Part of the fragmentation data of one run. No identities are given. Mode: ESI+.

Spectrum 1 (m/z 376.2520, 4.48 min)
mass: [376.2524, 292.1898, 302.1767, 209.1092, 110.0443, 275.1656, 293.1694, 84.0500, 120.0541, 129.0770, 70.0319, 218.1088, 234.9446, 126.0285]
RelativeIntensity: [1000, 381, 365, 290, 227, 183, 141, 133, 112, 104, 93, 92, 92, 92]

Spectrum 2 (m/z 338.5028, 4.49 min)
mass: [110.0435, 129.0770, 244.1488, 292.9722, 120.0546, 84.0498, 130.0608, 98.9462, 70.0323, 217.1145, 147.0877, 274.9610, 195.0933, 115.0589]
RelativeIntensity: [1000, 461, 383, 344, 239, 220, 210, 208, 186, 182, 159, 155, 124, 118]

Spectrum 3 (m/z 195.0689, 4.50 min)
mass: [138.0417, 110.0437, 195.0683, 123.0165, 83.0291, 139.0441, 109.0115, 98.0310, 154.0506, 70.0320, 69.0112]
RelativeIntensity: [1000, 301, 243, 161, 92, 67, 47, 43, 28, 28, 21]

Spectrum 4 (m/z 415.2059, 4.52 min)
mass: [119.0587, 135.0553, 120.0619, 107.0571, 91.0242, 133.0399, 117.0428, 136.0569, 110.0449]
RelativeIntensity: [1000, 128, 118, 109, 74, 38, 29, 28, 21]

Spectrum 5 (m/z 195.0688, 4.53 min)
mass: [138.0415, 110.0433, 195.0687, 123.0165, 139.0446, 83.0287, 109.0116, 98.0304, 154.0513]
RelativeIntensity: [1000, 282, 261, 168, 55, 54, 48, 30, 25]

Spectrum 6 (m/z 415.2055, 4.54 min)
mass: [119.0588, 120.0616, 107.0567, 135.0563, 91.0242, 117.0429, 133.0401, 108.0602, 110.0443]
RelativeIntensity: [1000, 133, 121, 112, 71, 34, 32, 28, 24]

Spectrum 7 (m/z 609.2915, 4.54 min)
mass: [195.0685, 119.0591, 135.0553, 196.0715, 437.1850, 120.0612, 138.0410, 136.0566, 107.0572, 129.0290, 110.0428, 133.0387, 91.0237]
RelativeIntensity: [1000, 573, 258, 110, 69, 62, 56, 42, 33, 31, 24, 22, 22]

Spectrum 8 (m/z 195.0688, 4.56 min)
mass: [138.0417, 110.0435, 195.0685, 123.0164, 83.0288, 109.0113, 139.0436, 121.0025, 154.0500, 69.0105, 95.0189, 98.0309]
RelativeIntensity: [1000, 276, 267, 157, 80, 58, 33, 33, 31, 28, 26, 20]

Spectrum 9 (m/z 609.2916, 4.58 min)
mass: [195.0687, 119.0589, 135.0559, 120.0625, 437.1879, 196.0714, 138.0431, 281.1260, 129.0272, 129.0772, 107.0577, 136.0585, 110.0431, 91.0243]
RelativeIntensity: [1000, 587, 229, 78, 74, 64, 49, 36, 33, 26, 25, 24, 23, 20]

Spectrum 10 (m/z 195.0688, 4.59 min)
mass: [138.0417, 195.0687, 110.0434, 123.0163, 83.0293, 109.0120, 139.0444, 98.0309, 81.0127, 154.0505, 95.0191]
RelativeIntensity: [1000, 286, 250, 151, 76, 53, 47, 37, 25, 25, 22]

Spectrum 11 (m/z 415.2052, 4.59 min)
mass: [119.0593, 120.0599, 110.0437, 107.0574, 176.0449, 252.9560, 86.0645, 156.0554, 70.0326, 412.2536, 195.0673, 133.0381, 135.0578, 155.0963]
RelativeIntensity: [1000, 211, 166, 144, 102, 100, 97, 70, 69, 68, 63, 59, 55, 52]

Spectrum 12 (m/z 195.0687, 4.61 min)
mass: [138.0417, 110.0436, 195.0684, 123.0161, 83.0283, 109.0115, 139.0459, 70.0317, 95.0196, 98.0296]
RelativeIntensity: [1000, 292, 289, 196, 75, 47, 35, 25, 23, 20]

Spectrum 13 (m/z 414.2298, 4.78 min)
mass: [414.2304, 396.2162, 133.0395, 397.2210, 110.0438, 120.0537, 129.0771, 119.0587, 329.1601, 84.0493, 70.0321, 155.0588, 136.0518, 353.1626]
RelativeIntensity: [1000, 332, 129, 99, 83, 69, 61, 55, 53, 39, 34, 32, 31, 31]

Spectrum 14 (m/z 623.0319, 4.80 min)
mass: [540.0038, 623.0311, 477.9844, 558.0143, 393.9627, 475.9888, 455.9823, 331.9437, 415.9669, 413.9693, 351.9501, 541.0076, 289.9308, 457.9796]
RelativeIntensity: [1000, 732, 390, 320, 257, 249, 201, 156, 155, 154, 106, 92, 77, 76]

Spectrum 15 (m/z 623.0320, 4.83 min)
mass: [540.0037, 623.0314, 477.9854, 558.0149, 393.9642, 475.9894, 455.9817, 415.9668, 413.9713, 331.9445, 351.9518, 541.0068, 289.9312, 353.9472]
RelativeIntensity: [1000, 776, 393, 342, 254, 242, 199, 153, 153, 133, 102, 91, 74, 70]

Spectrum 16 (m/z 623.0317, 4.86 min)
mass: [540.0042, 623.0311, 477.9854, 558.0151, 393.9640, 475.9889, 455.9829, 413.9701, 415.9664, 331.9446, 541.0065, 289.9306, 351.9511, 457.9772]
RelativeIntensity: [1000, 717, 386, 317, 259, 235, 202, 151, 145, 136, 96, 92, 90, 69]

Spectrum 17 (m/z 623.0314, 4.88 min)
mass: [540.0036, 623.0314, 477.9845, 558.0148, 475.9887, 393.9634, 455.9821, 413.9712, 415.9658, 331.9429, 351.9500, 289.9301, 541.0060, 287.9350]
RelativeIntensity: [1000, 693, 411, 354, 249, 243, 202, 164, 164, 144, 112, 86, 82, 65]

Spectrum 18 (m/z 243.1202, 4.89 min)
mass: [98.9459, 116.9587, 134.9709, 120.0547, 154.0507, 152.9861, 70.0310, 153.0404, 99.9481, 124.0597, 84.0497, 104.0319]
RelativeIntensity: [1000, 359, 171, 111, 100, 87, 42, 40, 34, 32, 31, 28]

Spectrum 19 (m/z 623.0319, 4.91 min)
mass: [540.0031, 623.0311, 477.9852, 558.0145, 393.9642, 475.9892, 455.9830, 415.9662, 413.9700, 331.9442, 351.9501, 541.0042, 289.9309, 269.9233]
RelativeIntensity: [1000, 694, 401, 332, 263, 258, 224, 174, 171, 144, 88, 87, 85, 63]

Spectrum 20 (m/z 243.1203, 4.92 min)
mass: [98.9454, 116.9583, 154.0513, 120.0533, 134.9718, 124.0588, 152.9821, 98.0325, 102.9396, 110.0430, 103.0255, 100.9784]
RelativeIntensity: [1000, 339, 199, 143, 143, 71, 69, 59, 55, 51, 33, 32]

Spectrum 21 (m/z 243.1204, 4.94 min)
mass: [98.9459, 116.9586, 134.9712, 154.0516, 120.0548, 98.0302, 103.0256, 110.0440, 153.0450, 157.9910, 124.0615, 102.9379, 152.9842, 70.0312]
RelativeIntensity: [1000, 376, 217, 143, 107, 74, 63, 61, 58, 55, 52, 50, 49, 38]

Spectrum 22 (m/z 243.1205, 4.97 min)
mass: [98.9463, 116.9582, 134.9712, 120.0553, 154.0524, 124.0621, 98.0305, 152.9851, 86.0654, 102.9404, 110.0427, 243.1190, 153.0472, 70.0318]
RelativeIntensity: [1000, 269, 168, 107, 98, 85, 76, 76, 48, 37, 37, 35, 31, 31]

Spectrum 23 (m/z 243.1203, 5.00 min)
mass: [98.9462, 116.9587, 134.9722, 120.0541, 154.0518, 124.0609, 70.0308, 152.9840, 98.0311, 153.0432, 137.0493, 172.0900]
RelativeIntensity: [1000, 460, 209, 138, 113, 91, 86, 86, 63, 60, 37, 35]

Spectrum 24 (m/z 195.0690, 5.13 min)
mass: [138.0417, 110.0440, 195.0683, 123.0165, 83.0287, 109.0111, 139.0430, 98.0295, 154.0517, 111.0295, 81.0129, 70.0315]
RelativeIntensity: [1000, 256, 237, 187, 99, 50, 32, 31, 31, 22, 21, 20]

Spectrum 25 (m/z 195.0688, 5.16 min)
mass: [138.0415, 110.0438, 195.0686, 123.0163, 83.0286, 109.0115, 154.0512, 98.0299, 139.0469, 70.0311, 69.0111]
RelativeIntensity: [1000, 266, 217, 195, 81, 49, 34, 33, 27, 21, 20]

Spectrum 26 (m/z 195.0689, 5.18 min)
mass: [138.0418, 110.0436, 195.0689, 123.0167, 83.0290, 139.0442, 109.0115, 154.0506, 98.0315, 69.0114]
RelativeIntensity: [1000, 308, 271, 212, 86, 59, 58, 31, 26, 25]

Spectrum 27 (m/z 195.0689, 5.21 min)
mass: [138.0416, 110.0435, 195.0681, 123.0169, 83.0290, 139.0449, 109.0122, 69.0114, 154.0498, 98.0304, 111.0266, 70.0325]
RelativeIntensity: [1000, 304, 278, 139, 85, 56, 44, 36, 29, 26, 24, 23]

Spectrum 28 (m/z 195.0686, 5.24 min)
mass: [138.0417, 110.0436, 195.0686, 123.0162, 109.0117, 83.0290, 139.0450, 154.0502, 98.0304, 69.0108, 70.0327]
RelativeIntensity: [1000, 277, 250, 159, 57, 40, 35, 30, 28, 26, 26]

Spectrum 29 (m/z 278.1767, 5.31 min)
mass: [149.0004, 191.0666, 233.1163, 203.0655, 91.0240, 117.0438, 105.0416, 192.0730, 218.0905, 179.0683, 120.0575, 205.0804, 129.0449, 204.0704]
RelativeIntensity: [1000, 324, 185, 182, 161, 115, 110, 107, 107, 102, 86, 78, 70, 66]

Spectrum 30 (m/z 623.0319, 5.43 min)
mass: [540.0037, 623.0314, 477.9854, 558.0148, 393.9630, 475.9893, 455.9814, 413.9702, 331.9441, 415.9653, 351.9503, 541.0061, 289.9311, 457.9797]
RelativeIntensity: [1000, 699, 417, 321, 239, 232, 211, 180, 151, 148, 118, 92, 78, 65]

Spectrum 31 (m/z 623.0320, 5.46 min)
mass: [540.0042, 623.0317, 477.9847, 558.0153, 393.9645, 455.9823, 475.9904, 413.9706, 415.9673, 331.9445, 351.9516, 289.9299, 457.9794, 541.0074]
RelativeIntensity: [1000, 725, 398, 315, 256, 238, 210, 172, 148, 135, 106, 83, 76, 75]

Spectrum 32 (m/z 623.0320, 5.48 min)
mass: [540.0033, 623.0305, 477.9848, 558.0146, 393.9637, 475.9890, 455.9821, 413.9702, 331.9439, 415.9679, 351.9517, 289.9303, 457.9781, 541.0054]
RelativeIntensity: [1000, 649, 376, 311, 260, 253, 228, 160, 145, 129, 95, 88, 73, 72]

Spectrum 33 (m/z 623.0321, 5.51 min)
mass: [540.0042, 623.0313, 477.9859, 558.0154, 393.9632, 475.9892, 455.9828, 413.9714, 331.9440, 415.9678, 351.9505, 541.0070, 289.9312, 457.9776]
RelativeIntensity: [1000, 723, 393, 327, 266, 249, 209, 175, 150, 150, 99, 92, 87, 73]

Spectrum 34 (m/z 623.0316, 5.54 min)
mass: [540.0040, 623.0311, 477.9850, 558.0148, 393.9635, 475.9891, 455.9825, 413.9708, 415.9663, 331.9439, 351.9511, 541.0059, 289.9308, 353.9477]
RelativeIntensity: [1000, 741, 414, 364, 278, 246, 242, 192, 153, 145, 104, 102, 78, 75]

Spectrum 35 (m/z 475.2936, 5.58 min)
mass: [251.0313, 307.0978, 363.1620, 364.1665, 104.9636, 252.0359, 308.0984, 473.3507, 172.9577, 381.1725, 105.9667, 325.1088]
RelativeIntensity: [1000, 736, 596, 193, 171, 160, 151, 75, 64, 47, 44, 42]

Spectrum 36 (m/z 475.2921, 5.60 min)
mass: [251.0318, 307.0983, 363.1653, 364.1676, 252.0371, 308.1025, 473.3424, 269.0434, 104.9635, 186.9782, 147.0961, 128.9253, 381.1829, 172.9563]
RelativeIntensity: [1000, 730, 599, 186, 133, 125, 81, 44, 43, 40, 38, 32, 28, 27]

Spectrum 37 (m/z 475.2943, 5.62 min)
mass: [251.0321, 307.0978, 363.1628, 308.1014, 252.0348, 364.1671, 473.3327, 104.9661, 186.9761, 269.0441, 419.2254, 253.0366, 110.0424, 129.0803]
RelativeIntensity: [1000, 816, 439, 181, 161, 134, 46, 44, 35, 23, 23, 23, 21, 21]

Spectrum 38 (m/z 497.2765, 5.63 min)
mass: [497.2748, 441.2111, 442.2153, 120.0537, 443.2272]
RelativeIntensity: [1000, 482, 184, 75, 49]

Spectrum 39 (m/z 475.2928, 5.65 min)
mass: [251.0317, 307.0977, 363.1631, 252.0364, 308.1009, 364.1678, 147.0938, 269.0464]
RelativeIntensity: [1000, 813, 504, 165, 161, 128, 28, 22]

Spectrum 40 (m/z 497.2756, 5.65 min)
mass: [497.2757, 441.2114, 442.2148, 186.9747, 385.1447, 495.2387, 155.0613]
RelativeIntensity: [1000, 483, 181, 46, 38, 25, 22]

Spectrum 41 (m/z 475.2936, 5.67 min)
mass: [251.0323, 307.0975, 363.1628, 308.1027, 252.0354, 364.1667, 269.0464, 147.0950, 309.1036, 253.0362]
RelativeIntensity: [1000, 688, 419, 146, 144, 122, 30, 26, 26, 22]

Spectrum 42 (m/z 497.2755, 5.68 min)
mass: [497.2751, 441.2144, 442.2162, 385.1454, 104.9644, 235.0332, 228.9632, 186.9728, 309.1110]
RelativeIntensity: [1000, 348, 116, 54, 33, 31, 28, 28, 28]

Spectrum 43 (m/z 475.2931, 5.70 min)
mass: [251.0321, 307.0981, 363.1621, 308.1012, 252.0363, 364.1660, 104.9637, 419.2306, 172.9591, 269.0401]
RelativeIntensity: [1000, 702, 471, 205, 197, 171, 40, 30, 25, 21]

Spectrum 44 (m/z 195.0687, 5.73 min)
mass: [138.0419, 110.0437, 195.0680, 123.0163, 83.0290, 139.0441, 109.0123, 154.0514, 98.0309, 124.0841, 69.0115]
RelativeIntensity: [1000, 264, 218, 174, 109, 68, 67, 50, 34, 22, 20]

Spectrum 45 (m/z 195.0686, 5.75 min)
mass: [138.0417, 110.0435, 195.0685, 123.0168, 109.0110, 83.0281, 69.0118, 70.0319, 111.0290, 169.1119, 139.0442]
RelativeIntensity: [1000, 229, 214, 160, 67, 42, 38, 37, 29, 24, 24]

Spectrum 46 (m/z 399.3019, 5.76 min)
mass: [399.3012, 104.9636, 70.0329]
RelativeIntensity: [1000, 104, 54]

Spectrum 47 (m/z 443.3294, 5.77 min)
mass: [443.3301, 283.2493, 340.3098, 222.9482, 123.0926, 341.3138]
RelativeIntensity: [1000, 114, 80, 43, 36, 36]

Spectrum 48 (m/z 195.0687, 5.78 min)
mass: [138.0416, 110.0437, 195.0686, 123.0172, 109.0116, 83.0287, 154.0501, 139.0455, 69.0104, 98.0303, 124.0853]
RelativeIntensity: [1000, 313, 228, 158, 74, 72, 46, 44, 38, 24, 23]

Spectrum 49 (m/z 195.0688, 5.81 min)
mass: [138.0419, 110.0431, 195.0683, 123.0167, 83.0297, 98.0302, 139.0447, 109.0131, 69.0111, 154.0508, 141.1134]
RelativeIntensity: [1000, 323, 280, 194, 60, 47, 47, 27, 26, 26, 21]

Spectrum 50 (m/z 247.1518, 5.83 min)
mass: [124.0609, 148.0626, 120.0567, 125.0644, 98.0316, 153.0414, 154.0527, 70.0304, 165.0947, 131.0298]
RelativeIntensity: [1000, 213, 101, 87, 72, 71, 70, 57, 57, 54]

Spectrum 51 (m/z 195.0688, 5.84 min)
mass: [138.0419, 110.0441, 195.0691, 123.0175, 83.0289, 154.0505, 139.0452, 98.0302, 124.0854, 69.0107, 109.0114, 82.0203]
RelativeIntensity: [1000, 270, 248, 179, 71, 47, 42, 30, 29, 28, 27, 22]

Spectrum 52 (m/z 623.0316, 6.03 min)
mass: [540.0039, 623.0317, 477.9861, 558.0156, 475.9896, 393.9640, 455.9831, 413.9711, 415.9670, 331.9455, 541.0059, 351.9506, 289.9316, 457.9793]
RelativeIntensity: [1000, 745, 330, 279, 250, 228, 204, 153, 139, 122, 92, 71, 62, 57]

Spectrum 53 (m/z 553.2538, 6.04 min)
mass: [553.2527, 550.6263, 228.9687, 419.1761, 186.9746, 184.8745, 214.9498]
RelativeIntensity: [1000, 242, 86, 77, 70, 59, 54]

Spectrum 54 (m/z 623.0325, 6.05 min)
mass: [540.0038, 623.0316, 477.9858, 558.0161, 393.9633, 475.9896, 455.9819, 413.9695, 415.9677, 331.9450, 289.9317, 351.9495, 457.9797, 541.0077]
RelativeIntensity: [1000, 671, 398, 335, 271, 252, 235, 170, 164, 141, 118, 97, 83, 76]

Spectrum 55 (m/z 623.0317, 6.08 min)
mass: [540.0029, 623.0316, 477.9843, 558.0145, 475.9899, 393.9633, 455.9826, 413.9710, 415.9659, 331.9448, 351.9518, 541.0062, 457.9789, 289.9297]
RelativeIntensity: [1000, 714, 397, 340, 250, 241, 210, 167, 160, 153, 114, 99, 75, 75]

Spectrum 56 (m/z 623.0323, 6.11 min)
mass: [540.0043, 623.0311, 477.9843, 558.0139, 393.9630, 475.9883, 455.9831, 331.9440, 413.9699, 415.9662, 351.9512, 289.9316, 541.0054, 457.9782]
RelativeIntensity: [1000, 733, 381, 333, 284, 210, 196, 168, 147, 128, 88, 85, 81, 70]

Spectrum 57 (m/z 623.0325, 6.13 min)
mass: [540.0039, 623.0318, 477.9854, 558.0140, 475.9896, 393.9637, 455.9826, 413.9702, 331.9437, 415.9665, 289.9308, 351.9521, 541.0066, 457.9785]
RelativeIntensity: [1000, 728, 447, 350, 284, 264, 203, 172, 146, 140, 98, 83, 81, 63]

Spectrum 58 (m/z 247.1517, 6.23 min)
mass: [124.0604, 148.0636, 154.0499, 107.0326, 165.0931, 125.0645, 83.0282, 121.0564]
RelativeIntensity: [1000, 183, 100, 93, 83, 73, 43, 42]

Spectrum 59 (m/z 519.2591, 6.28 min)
mass: [519.2576, 123.0898, 516.3351, 517.4713, 446.3910, 184.8700, 444.3677, 104.9623, 516.8458]
RelativeIntensity: [1000, 137, 85, 73, 59, 57, 56, 53, 42]

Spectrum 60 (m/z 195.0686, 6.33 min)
mass: [138.0419, 110.0435, 195.0687, 123.0161, 83.0290, 139.0445, 109.0123, 98.0304, 154.0519, 70.0324]
RelativeIntensity: [1000, 298, 277, 246, 78, 59, 43, 42, 31, 20]

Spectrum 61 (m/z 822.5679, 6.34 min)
mass: [822.5685, 381.2898, 175.1130, 612.4089, 820.3096, 240.9493, 438.2857, 520.2523, 753.4731, 389.2426, 739.4431, 754.4664]
RelativeIntensity: [1000, 96, 77, 50, 42, 40, 40, 40, 40, 37, 35, 35]

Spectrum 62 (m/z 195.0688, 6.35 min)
mass: [138.0419, 110.0429, 195.0673, 123.0158, 83.0290, 109.0125, 139.0438, 70.0321, 98.0312, 111.0475]
RelativeIntensity: [1000, 287, 252, 159, 92, 57, 50, 39, 33, 24]

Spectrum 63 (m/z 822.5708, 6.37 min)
mass: [822.5685, 389.2487, 753.4706, 175.1132, 739.4388, 447.2903, 380.2415, 496.3297, 438.2775, 519.2652, 583.8997, 254.9706, 679.4673]
RelativeIntensity: [1000, 65, 60, 51, 48, 46, 42, 39, 37, 35, 34, 32, 30]

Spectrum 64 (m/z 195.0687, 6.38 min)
mass: [138.0418, 195.0682, 110.0435, 123.0177, 83.0291, 98.0298, 109.0116, 139.0442, 154.0471, 70.0319, 69.0097]
RelativeIntensity: [1000, 288, 251, 152, 107, 63, 49, 42, 28, 27, 22]

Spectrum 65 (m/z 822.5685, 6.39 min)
mass: [822.5679, 728.9952, 519.2618, 437.2681, 753.4624, 679.4722, 186.1069, 737.5108, 641.4323, 820.3069, 809.0414]
RelativeIntensity: [1000, 42, 36, 34, 34, 30, 27, 27, 27, 27, 26]

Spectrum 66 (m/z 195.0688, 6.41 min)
mass: [138.0418, 110.0437, 123.0164, 195.0692, 83.0285, 139.0431, 70.0318, 69.0120, 154.0521, 109.0117, 111.0263]
RelativeIntensity: [1000, 290, 224, 188, 53, 49, 33, 32, 32, 27, 22]

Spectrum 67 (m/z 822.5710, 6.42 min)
mass: [822.5706, 820.3083, 519.2563, 753.4797, 409.7603, 739.4517, 819.5539, 214.9549, 809.0590, 438.2806, 467.3007, 215.1319, 809.3109, 157.0800]
RelativeIntensity: [1000, 52, 50, 47, 42, 42, 38, 33, 33, 31, 30, 30, 30, 28]

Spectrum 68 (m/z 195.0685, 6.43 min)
mass: [138.0415, 110.0435, 195.0665, 123.0164, 83.0289, 109.0124, 154.0509, 139.0451, 69.0124]
RelativeIntensity: [1000, 283, 185, 140, 103, 52, 42, 25, 21]

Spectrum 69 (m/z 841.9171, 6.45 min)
mass: [841.9220, 822.5768, 822.2333, 822.9036, 823.2385, 184.8696, 788.5526, 826.0636, 554.3630, 823.9039, 823.5546, 758.0355, 186.1015]
RelativeIntensity: [1000, 408, 388, 337, 151, 91, 69, 59, 57, 56, 54, 53, 53]

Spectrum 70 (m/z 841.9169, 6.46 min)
mass: [841.9159, 822.9009, 822.5714, 822.2345, 823.2372, 438.2859, 99.0500, 840.0850, 526.3414, 840.3749, 467.3081, 809.2891, 840.3198, 175.1103]
RelativeIntensity: [1000, 372, 362, 323, 177, 64, 45, 44, 43, 42, 41, 40, 40, 39]

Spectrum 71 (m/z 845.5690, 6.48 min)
mass: [842.2516, 841.9186, 822.5696, 822.8989, 842.5831, 822.2358, 841.5794, 823.2396, 842.9194, 823.5670, 523.4653, 843.2463, 823.6689, 841.2439]
RelativeIntensity: [1000, 953, 417, 337, 331, 253, 247, 198, 195, 74, 62, 54, 37, 37]

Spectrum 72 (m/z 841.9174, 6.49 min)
mass: [841.9183, 822.5693, 822.9071, 822.2363, 823.2370, 826.0560, 840.3321, 809.0519, 447.2846, 823.5745, 825.8209, 840.0896, 186.1039, 195.0704]
RelativeIntensity: [1000, 426, 281, 207, 200, 85, 79, 62, 57, 55, 55, 53, 43, 40]

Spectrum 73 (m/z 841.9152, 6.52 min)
mass: [841.9175, 822.5701, 822.2299, 822.8991, 823.2440, 840.3441, 823.9044, 838.5895, 409.2634, 380.2331, 826.0651, 612.4139, 823.5676, 837.9111]
RelativeIntensity: [1000, 526, 348, 253, 123, 71, 58, 50, 47, 45, 42, 35, 35, 34]

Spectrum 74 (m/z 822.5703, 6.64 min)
mass: [822.5696, 819.8040, 438.2808, 447.2904, 467.2994, 233.1616, 753.4755, 819.5587, 820.5480, 525.3388, 158.1343, 820.0554, 554.3683, 820.3105]
RelativeIntensity: [1000, 34, 28, 26, 25, 22, 21, 20, 18, 18, 17, 17, 17, 16]

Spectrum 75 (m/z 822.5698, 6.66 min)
mass: [822.5684, 819.8046, 467.3043, 820.2959, 820.0570, 496.3245, 819.5546, 186.1054, 820.5429, 447.2881, 809.0572, 808.7819, 117.0631, 787.0424]
RelativeIntensity: [1000, 43, 26, 25, 22, 20, 19, 19, 17, 16, 16, 15, 14, 14]

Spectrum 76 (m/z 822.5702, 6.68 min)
mass: [822.5701, 819.7975, 158.1332, 554.3676, 380.2375, 809.2974, 819.5419, 525.3493, 496.3275, 820.7973, 685.4374, 808.7869, 809.5478, 809.0522]
RelativeIntensity: [1000, 26, 24, 23, 21, 21, 19, 18, 18, 16, 15, 15, 14, 14]

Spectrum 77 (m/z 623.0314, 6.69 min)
mass: [540.0038, 623.0317, 477.9850, 558.0150, 393.9633, 415.9649, 475.9893, 455.9811, 413.9719, 331.9444, 351.9513, 289.9290, 541.0057, 291.9261]
RelativeIntensity: [1000, 683, 407, 355, 238, 230, 225, 218, 150, 146, 99, 94, 88, 73]

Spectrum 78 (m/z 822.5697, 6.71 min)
mass: [822.5693, 819.8038, 820.2968, 117.0636, 820.0447, 809.0480, 819.5636, 583.3937, 753.4674, 519.2574, 820.5464, 496.3266, 787.0359, 525.3431]
RelativeIntensity: [1000, 26, 22, 22, 22, 19, 18, 16, 16, 15, 15, 15, 14, 14]

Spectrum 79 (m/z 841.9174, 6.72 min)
mass: [841.9151, 822.5679, 822.2354, 822.9041, 840.3319, 823.2427, 823.5637, 825.8224, 840.0775, 826.0743, 826.3305, 823.9064, 797.7911, 809.0374]
RelativeIntensity: [1000, 350, 308, 234, 118, 88, 75, 59, 52, 41, 40, 30, 24, 24]

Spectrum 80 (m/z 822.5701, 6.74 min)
mass: [822.5703, 685.4404, 819.5453, 820.3029, 820.0469, 820.5645, 808.7991, 819.8064, 467.3051, 496.3255, 496.8264, 438.2810, 776.2711, 117.0665]
RelativeIntensity: [1000, 28, 27, 26, 21, 19, 17, 17, 15, 14, 13, 12, 12, 12]

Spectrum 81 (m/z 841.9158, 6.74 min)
mass: [841.9167, 822.5690, 822.2350, 822.9033, 823.2414, 823.5710, 840.3292, 826.0732, 825.8210, 840.0833, 826.3218, 826.5794, 175.1130, 409.2592]
RelativeIntensity: [1000, 357, 241, 181, 109, 90, 66, 42, 36, 32, 32, 22, 21, 21]

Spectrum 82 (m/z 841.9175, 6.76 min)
mass: [841.9153, 822.5693, 822.2354, 822.9027, 823.2392, 840.3329, 823.5652, 826.0738, 823.3038, 840.0843, 825.8188, 826.3165, 496.3267, 798.2822]
RelativeIntensity: [1000, 354, 252, 226, 115, 113, 59, 44, 41, 37, 34, 34, 24, 23]

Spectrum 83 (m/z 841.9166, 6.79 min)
mass: [841.9157, 822.5690, 822.9048, 822.2351, 840.3353, 823.2363, 825.5753, 840.0775, 823.5734, 825.8224, 797.7873, 826.0795, 826.3221, 809.2982]
RelativeIntensity: [1000, 291, 242, 234, 119, 116, 50, 40, 38, 36, 35, 32, 32, 29]

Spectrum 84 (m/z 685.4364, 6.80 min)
mass: [685.4378, 519.2602, 421.1262, 186.9750, 682.4367, 184.8723, 228.9634, 163.9857, 545.4537, 172.9609, 683.4262, 252.8604, 185.8694, 681.4323]
RelativeIntensity: [1000, 32, 15, 14, 14, 13, 12, 12, 12, 12, 12, 11, 10, 10]

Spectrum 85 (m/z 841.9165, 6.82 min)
mass: [841.9184, 822.5688, 822.2360, 822.9061, 823.2399, 840.3345, 823.5651, 840.0837, 826.0729, 825.8271, 438.2809, 798.0405, 825.5750, 838.5563]
RelativeIntensity: [1000, 313, 228, 191, 81, 80, 67, 67, 47, 37, 24, 22, 21, 20]

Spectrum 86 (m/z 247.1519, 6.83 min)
mass: [124.0609, 148.0625, 125.0647, 107.0319, 205.8408, 165.0932, 149.0678]
RelativeIntensity: [1000, 137, 120, 94, 55, 44, 41]

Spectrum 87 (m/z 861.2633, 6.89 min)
mass: [861.2628, 841.5837, 841.9171, 842.2518, 842.5870, 857.5976, 842.9229, 822.5665, 859.5895, 857.9294, 825.8069, 857.8008, 841.2447, 857.2614]
RelativeIntensity: [1000, 854, 824, 571, 368, 136, 127, 122, 108, 98, 98, 95, 92, 88]

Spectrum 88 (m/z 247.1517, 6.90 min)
mass: [124.0608, 148.0638, 107.0328, 184.8670, 165.0942, 125.0643, 154.0507, 182.8417]
RelativeIntensity: [1000, 267, 141, 57, 57, 53, 51, 40]

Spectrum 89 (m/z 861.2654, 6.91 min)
mass: [861.2650, 841.9186, 841.5837, 842.2518, 842.5903, 857.5873, 859.5828, 822.5640, 842.9140, 840.5814, 857.2604, 825.8217, 845.5695, 840.3246]
RelativeIntensity: [1000, 917, 726, 711, 319, 157, 128, 127, 94, 91, 89, 82, 82, 81]

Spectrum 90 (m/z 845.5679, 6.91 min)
mass: [841.9172, 842.2516, 842.5862, 822.5695, 841.5834, 822.2373, 842.9207, 822.9036, 823.2372, 843.2567, 826.0740, 825.8188, 823.5709, 845.5744]
RelativeIntensity: [1000, 923, 491, 327, 323, 281, 213, 180, 107, 97, 57, 54, 49, 45]

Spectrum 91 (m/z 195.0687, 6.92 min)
mass: [138.0414, 110.0432, 195.0687, 123.0170, 109.0119, 83.0286, 81.0129, 139.0460, 154.0467, 124.0199]
RelativeIntensity: [1000, 330, 257, 153, 74, 41, 38, 33, 31, 20]

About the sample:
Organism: Paenibacillus
MS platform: impact HD
Study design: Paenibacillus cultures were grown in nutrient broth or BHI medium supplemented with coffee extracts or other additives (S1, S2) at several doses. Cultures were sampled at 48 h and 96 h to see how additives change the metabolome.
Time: 48 h
Material: bacterial culture extract
Medium: Nutrient Broth
Title: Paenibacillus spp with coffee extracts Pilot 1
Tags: Paenibacillus, Coffee
